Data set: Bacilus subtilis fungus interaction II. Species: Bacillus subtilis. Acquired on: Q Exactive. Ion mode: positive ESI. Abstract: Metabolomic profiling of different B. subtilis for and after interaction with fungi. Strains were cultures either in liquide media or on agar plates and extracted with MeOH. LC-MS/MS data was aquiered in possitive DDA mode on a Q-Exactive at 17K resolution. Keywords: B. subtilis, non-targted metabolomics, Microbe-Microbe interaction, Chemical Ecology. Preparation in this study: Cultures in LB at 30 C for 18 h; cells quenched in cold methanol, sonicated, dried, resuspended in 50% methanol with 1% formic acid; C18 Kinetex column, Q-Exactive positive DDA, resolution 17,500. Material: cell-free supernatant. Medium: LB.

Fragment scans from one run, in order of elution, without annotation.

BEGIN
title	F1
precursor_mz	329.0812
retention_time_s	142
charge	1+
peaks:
84.960: 5
283.074: 7
301.086: 100
319.097: 48
324.103: 4
329.081: 12
END

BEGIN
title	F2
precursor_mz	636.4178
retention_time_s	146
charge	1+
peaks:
87.044: 4
89.060: 100
133.086: 67
177.112: 22
251.842: 5
329.368: 4
372.360: 4
485.048: 5
636.411: 5
END

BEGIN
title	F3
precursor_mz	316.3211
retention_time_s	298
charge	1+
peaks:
85.101: 2
88.076: 12
106.086: 24
298.310: 1
316.321: 100
END

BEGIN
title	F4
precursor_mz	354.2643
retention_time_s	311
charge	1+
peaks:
109.101: 15
119.086: 8
136.112: 13
137.096: 13
154.122: 10
164.107: 11
165.091: 21
178.123: 8
182.118: 95
183.102: 18
196.134: 10
200.128: 100
206.118: 10
224.128: 25
242.139: 32
294.242: 15
312.253: 73
354.266: 35
END

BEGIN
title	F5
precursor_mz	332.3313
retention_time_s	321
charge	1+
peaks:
91.054: 38
240.269: 25
332.331: 100
END

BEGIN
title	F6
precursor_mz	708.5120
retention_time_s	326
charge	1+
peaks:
92.869: 6
104.030: 6
151.175: 5
191.814: 7
327.082: 9
332.672: 6
383.142: 23
439.206: 51
491.533: 6
495.267: 100
551.328: 52
607.397: 71
663.453: 43
END

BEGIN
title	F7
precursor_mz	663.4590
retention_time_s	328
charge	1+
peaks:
327.078: 23
383.142: 40
439.204: 63
495.267: 100
551.329: 55
607.393: 29
663.467: 60
END

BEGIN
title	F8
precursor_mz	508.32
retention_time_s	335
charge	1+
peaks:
96.906: 3
139.039: 3
156.066: 10
184.133: 3
240.123: 10
258.133: 5
273.859: 4
273.890: 3
314.196: 29
336.179: 17
353.076: 3
369.200: 3
426.321: 39
448.305: 63
508.326: 100
END

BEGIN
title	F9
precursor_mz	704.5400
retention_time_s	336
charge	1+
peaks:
188.108: 8
190.123: 57
226.124: 20
227.107: 9
242.119: 8
245.117: 41
258.149: 8
263.131: 5
276.160: 12
286.144: 100
290.140: 6
304.154: 69
322.165: 97
350.160: 86
434.290: 54
462.286: 75
495.262: 7
574.414: 9
END

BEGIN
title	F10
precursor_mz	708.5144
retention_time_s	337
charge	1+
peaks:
327.079: 16
383.143: 36
439.203: 73
495.267: 100
551.331: 59
607.392: 81
663.455: 50
END

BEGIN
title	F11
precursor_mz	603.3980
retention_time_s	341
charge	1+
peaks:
223.144: 11
228.140: 4
229.142: 5
246.150: 5
247.154: 6
269.150: 8
274.144: 4
275.147: 5
292.153: 7
293.157: 7
325.213: 13
335.271: 2
353.209: 4
409.271: 6
431.254: 2
437.341: 5
491.272: 6
521.395: 16
543.378: 46
603.392: 100
END

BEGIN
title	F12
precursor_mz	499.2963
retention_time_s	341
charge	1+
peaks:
307.338: 1
335.219: 16
387.228: 6
499.297: 100
END

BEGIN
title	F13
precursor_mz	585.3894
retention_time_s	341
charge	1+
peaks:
171.066: 17
205.171: 13
317.186: 20
335.194: 16
361.235: 10
421.257: 100
585.388: 59
END

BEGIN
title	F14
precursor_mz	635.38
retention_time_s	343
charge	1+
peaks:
86.935: 2
92.967: 2
189.090: 3
205.087: 5
251.092: 14
269.102: 4
291.082: 3
327.791: 3
351.104: 4
357.329: 3
403.212: 10
463.230: 18
523.257: 3
575.359: 20
635.378: 100
END

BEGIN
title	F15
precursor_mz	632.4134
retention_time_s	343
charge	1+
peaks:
157.953: 3
460.269: 13
572.392: 12
602.854: 4
632.413: 100
END

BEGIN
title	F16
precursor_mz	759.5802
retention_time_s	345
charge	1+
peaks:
106.040: 2
184.074: 11
332.761: 3
345.191: 2
506.007: 3
535.324: 12
596.661: 3
627.634: 3
647.449: 21
759.577: 100
END

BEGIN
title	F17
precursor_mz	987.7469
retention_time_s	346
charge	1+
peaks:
113.893: 4
132.991: 5
353.232: 9
381.318: 5
462.515: 5
657.507: 10
689.499: 28
738.409: 6
868.559: 6
987.751: 100
END

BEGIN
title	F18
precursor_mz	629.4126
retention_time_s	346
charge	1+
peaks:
108.875: 7
223.144: 11
569.393: 36
602.405: 7
629.410: 100
END

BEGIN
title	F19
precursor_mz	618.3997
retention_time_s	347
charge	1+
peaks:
237.109: 12
270.135: 5
294.134: 12
312.143: 10
335.219: 6
365.195: 11
421.254: 11
514.774: 7
543.979: 7
610.273: 7
618.398: 100
END

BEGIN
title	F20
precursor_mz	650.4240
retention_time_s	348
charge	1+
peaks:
78.957: 5
183.067: 6
200.091: 8
201.868: 4
204.010: 5
233.167: 6
284.149: 51
297.735: 6
339.714: 6
369.806: 5
396.275: 11
433.738: 6
478.278: 6
518.625: 6
568.424: 7
590.403: 62
650.421: 100
END

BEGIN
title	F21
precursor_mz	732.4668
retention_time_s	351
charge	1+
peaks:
75.060: 4
242.155: 8
260.164: 8
306.169: 17
324.179: 5
483.329: 4
672.444: 15
732.467: 100
END

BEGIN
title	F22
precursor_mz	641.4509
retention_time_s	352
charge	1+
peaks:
280.155: 6
317.186: 7
335.197: 15
365.194: 7
477.320: 100
641.451: 84
END

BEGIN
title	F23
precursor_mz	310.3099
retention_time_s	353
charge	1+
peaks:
81.070: 21
83.086: 13
83.102: 6
95.086: 24
97.101: 22
109.102: 11
111.080: 7
111.117: 9
114.092: 10
121.102: 7
125.097: 9
135.117: 22
149.133: 13
269.865: 6
275.274: 12
293.284: 26
310.310: 100
END

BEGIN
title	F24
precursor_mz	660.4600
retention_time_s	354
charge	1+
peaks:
139.123: 6
223.145: 9
224.148: 3
246.150: 3
247.154: 2
269.150: 13
270.153: 6
294.161: 2
333.144: 7
334.146: 2
335.273: 2
353.209: 2
354.212: 6
382.279: 3
418.280: 3
444.332: 2
465.334: 2
466.339: 3
548.336: 6
578.465: 3
600.444: 18
660.459: 100
END

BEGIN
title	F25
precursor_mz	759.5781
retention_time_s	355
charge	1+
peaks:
232.865: 2
405.338: 2
535.323: 11
647.449: 25
759.577: 100
END

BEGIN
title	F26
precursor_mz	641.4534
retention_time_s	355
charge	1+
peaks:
171.065: 7
205.170: 4
317.185: 6
335.197: 27
477.319: 100
641.452: 33
END

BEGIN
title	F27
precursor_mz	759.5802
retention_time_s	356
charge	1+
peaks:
108.928: 2
184.073: 3
301.715: 3
423.203: 5
535.326: 11
560.511: 3
566.341: 3
647.453: 21
759.576: 100
END

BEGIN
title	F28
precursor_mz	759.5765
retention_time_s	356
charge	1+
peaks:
178.823: 2
184.073: 3
270.886: 2
272.313: 2
444.240: 3
535.323: 12
647.449: 17
747.198: 3
759.578: 100
END

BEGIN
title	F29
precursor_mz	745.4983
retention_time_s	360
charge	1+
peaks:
111.011: 4
213.885: 3
249.161: 8
277.154: 5
295.164: 5
297.367: 4
491.345: 15
685.475: 45
745.498: 100
END

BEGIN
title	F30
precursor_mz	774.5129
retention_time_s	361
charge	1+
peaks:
214.160: 2
242.154: 9
243.139: 2
244.170: 2
260.165: 9
261.148: 2
270.149: 8
288.159: 11
298.144: 3
306.171: 7
316.155: 8
334.166: 12
352.177: 8
374.156: 2
430.222: 5
542.350: 6
602.370: 9
639.582: 2
654.471: 7
658.437: 2
714.491: 17
774.514: 100
END

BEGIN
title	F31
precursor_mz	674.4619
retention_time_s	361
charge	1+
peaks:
129.062: 4
164.107: 4
230.117: 4
248.130: 5
250.143: 5
293.172: 6
294.134: 31
312.143: 8
335.217: 34
391.283: 21
421.259: 29
674.461: 100
END

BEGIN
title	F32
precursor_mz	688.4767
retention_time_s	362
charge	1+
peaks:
216.139: 6
234.150: 5
244.133: 12
249.110: 6
249.891: 2
262.145: 3
280.155: 3
290.139: 8
305.173: 3
308.149: 16
404.205: 8
464.227: 2
516.328: 18
572.390: 5
576.351: 3
628.456: 21
688.477: 100
END

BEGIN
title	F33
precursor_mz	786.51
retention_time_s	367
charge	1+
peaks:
91.931: 4
137.163: 4
211.873: 4
272.164: 5
282.149: 6
300.161: 12
318.173: 4
346.164: 15
516.709: 4
726.485: 15
786.513: 100
END

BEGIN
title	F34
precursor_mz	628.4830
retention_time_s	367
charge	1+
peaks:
94.969: 4
140.866: 5
161.060: 20
179.071: 6
189.054: 6
207.066: 33
225.076: 100
276.161: 8
281.139: 10
299.150: 10
304.155: 11
322.165: 67
434.290: 6
448.934: 5
532.969: 6
END

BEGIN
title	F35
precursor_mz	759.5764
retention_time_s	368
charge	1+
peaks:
154.900: 3
287.343: 3
480.478: 3
535.326: 11
647.451: 16
728.716: 3
759.577: 100
END

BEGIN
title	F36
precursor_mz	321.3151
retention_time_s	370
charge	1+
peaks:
79.055: 3
81.070: 26
83.086: 30
85.101: 5
93.070: 6
95.086: 31
97.065: 3
97.101: 34
107.086: 6
109.101: 22
111.081: 3
111.117: 17
121.101: 13
123.117: 12
125.133: 5
135.117: 14
137.133: 5
149.133: 10
151.148: 3
163.148: 5
303.304: 28
321.315: 100
END

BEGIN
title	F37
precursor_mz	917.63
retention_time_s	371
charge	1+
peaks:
181.051: 5
213.091: 5
220.954: 5
223.953: 4
241.086: 6
243.102: 8
259.097: 9
261.113: 7
287.091: 27
305.102: 7
333.098: 16
351.108: 22
564.357: 5
633.364: 6
745.488: 6
857.615: 10
917.636: 100
END

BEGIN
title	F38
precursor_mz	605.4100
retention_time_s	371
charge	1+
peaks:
81.956: 3
87.972: 3
161.061: 4
207.066: 5
213.036: 3
225.077: 26
265.072: 4
336.138: 4
433.258: 13
452.755: 3
493.276: 15
545.379: 18
605.403: 100
END

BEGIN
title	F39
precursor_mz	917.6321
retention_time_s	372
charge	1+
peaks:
213.091: 5
215.108: 4
241.087: 6
259.096: 12
261.112: 4
269.082: 4
271.096: 4
287.092: 20
289.104: 3
305.101: 14
315.086: 10
333.097: 16
345.812: 3
351.107: 16
468.527: 3
633.263: 3
643.633: 3
686.538: 4
745.484: 15
857.614: 15
917.632: 100
END

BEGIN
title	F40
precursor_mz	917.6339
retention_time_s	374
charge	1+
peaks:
167.057: 5
241.087: 12
259.096: 20
261.112: 13
269.083: 11
287.092: 30
305.102: 7
315.086: 9
333.098: 29
343.724: 5
351.109: 23
545.871: 6
633.360: 7
857.607: 29
917.637: 100
END

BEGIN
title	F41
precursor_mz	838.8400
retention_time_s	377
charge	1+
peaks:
90.977: 26
158.965: 36
226.952: 100
362.928: 14
430.915: 17
END

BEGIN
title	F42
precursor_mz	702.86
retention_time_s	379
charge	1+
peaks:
90.977: 43
158.964: 50
226.952: 100
294.941: 4
362.926: 17
END

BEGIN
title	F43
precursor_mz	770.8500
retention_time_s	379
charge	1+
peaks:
90.977: 31
158.964: 41
226.952: 100
362.926: 24
430.915: 6
END

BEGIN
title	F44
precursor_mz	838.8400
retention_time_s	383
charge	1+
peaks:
90.977: 25
158.964: 45
226.952: 100
362.927: 14
430.915: 9
END

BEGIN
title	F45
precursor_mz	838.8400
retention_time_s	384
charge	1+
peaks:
90.977: 19
158.964: 39
226.952: 100
362.928: 35
430.916: 23
END

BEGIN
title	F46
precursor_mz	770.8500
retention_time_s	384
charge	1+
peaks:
90.977: 38
158.964: 57
226.952: 100
362.926: 18
430.914: 8
END

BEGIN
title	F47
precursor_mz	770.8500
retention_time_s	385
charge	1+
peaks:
90.977: 29
158.964: 46
226.952: 100
362.926: 18
430.913: 10
END

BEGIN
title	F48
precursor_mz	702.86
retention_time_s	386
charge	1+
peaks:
90.977: 33
158.964: 57
226.952: 100
362.927: 14
END

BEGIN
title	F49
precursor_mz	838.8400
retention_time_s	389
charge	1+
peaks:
90.977: 16
158.964: 32
226.952: 100
294.940: 4
362.928: 11
430.914: 13
END

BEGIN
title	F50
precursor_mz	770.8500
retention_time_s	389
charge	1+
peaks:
90.977: 33
158.964: 56
226.952: 100
362.927: 18
430.914: 4
END

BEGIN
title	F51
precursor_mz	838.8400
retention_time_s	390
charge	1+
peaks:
90.977: 27
158.964: 43
226.952: 100
362.927: 25
430.913: 14
END

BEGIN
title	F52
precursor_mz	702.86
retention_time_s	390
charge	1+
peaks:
90.977: 25
158.964: 45
226.952: 100
362.926: 24
END

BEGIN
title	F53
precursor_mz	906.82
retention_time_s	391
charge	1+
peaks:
90.977: 19
158.964: 35
226.952: 100
362.928: 18
430.915: 18
END

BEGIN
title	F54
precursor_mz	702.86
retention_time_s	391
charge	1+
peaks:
90.977: 49
158.964: 67
226.952: 100
362.927: 22
END

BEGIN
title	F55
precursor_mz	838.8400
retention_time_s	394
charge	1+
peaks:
90.977: 25
158.964: 40
226.952: 100
294.939: 5
362.927: 19
430.912: 16
END

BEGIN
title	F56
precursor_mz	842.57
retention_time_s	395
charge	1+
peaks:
88.014: 3
91.054: 3
244.279: 3
254.154: 15
272.165: 7
273.148: 5
282.149: 16
300.160: 17
318.170: 6
328.156: 4
346.165: 20
498.282: 4
670.426: 4
815.868: 4
842.576: 100
END

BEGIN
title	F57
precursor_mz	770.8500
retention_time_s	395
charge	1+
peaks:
90.977: 39
158.964: 50
226.952: 100
362.926: 23
430.914: 13
END

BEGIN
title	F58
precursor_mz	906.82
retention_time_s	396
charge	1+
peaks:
90.977: 31
158.964: 38
226.952: 100
362.926: 23
430.916: 21
END

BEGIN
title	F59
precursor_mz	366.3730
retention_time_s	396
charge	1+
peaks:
81.070: 28
83.086: 42
85.102: 5
95.086: 31
97.065: 5
97.101: 42
100.076: 14
107.086: 8
109.101: 18
111.081: 15
111.117: 33
114.092: 7
121.101: 26
128.107: 5
135.117: 19
137.133: 6
149.133: 8
163.149: 10
291.306: 5
331.336: 27
349.347: 31
366.374: 100
END

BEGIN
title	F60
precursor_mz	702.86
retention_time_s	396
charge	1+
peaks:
90.977: 37
158.964: 52
226.952: 100
294.940: 8
362.926: 26
430.913: 7
END
